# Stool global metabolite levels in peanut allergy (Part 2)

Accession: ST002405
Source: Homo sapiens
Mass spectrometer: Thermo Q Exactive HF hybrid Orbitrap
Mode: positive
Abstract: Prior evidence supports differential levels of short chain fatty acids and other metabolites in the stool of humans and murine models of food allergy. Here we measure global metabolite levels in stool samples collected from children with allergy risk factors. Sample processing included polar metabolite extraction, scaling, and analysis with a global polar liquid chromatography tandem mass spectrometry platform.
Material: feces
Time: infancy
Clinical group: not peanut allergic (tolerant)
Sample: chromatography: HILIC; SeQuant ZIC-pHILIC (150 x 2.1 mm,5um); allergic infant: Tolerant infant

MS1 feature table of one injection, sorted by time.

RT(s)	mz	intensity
449	131.770	1.2e5
449	218.159	1.1e5
449	103.124	1.0e5
451	140.071	5.7e5
451	298.131	5.1e5
451	245.114	4.3e5
451	139.098	4.2e5
451	246.146	3.3e5
451	207.105	2.7e5
451	72.082	2.5e5
451	130.087	1.3e5
451	189.096	1.3e5
452	215.140	5.7e5
452	298.133	4.9e5
452	301.157	2.7e5
452	149.101	2.6e5
452	89.108	2.6e5
452	138.116	2.2e5
452	132.127	2.2e5
452	266.122	2.1e5
452	239.099	1.8e5
452	171.150	1.7e5
452	192.087	1.5e5
452	176.066	1.5e5
452	73.029	1.4e5
453	301.160	2.5e5
453	175.072	2.0e5
453	312.113	1.4e5
453	183.071	1.3e5
453	218.123	1.3e5
455	248.114	3.8e5
455	269.123	3.3e5
455	131.743	2.7e5
455	312.110	2.0e5
455	186.088	1.4e5
455	204.050	1.3e5
455	103.124	1.1e5
455	209.090	1.1e5
456	131.742	4.3e5
456	100.076	3.8e5
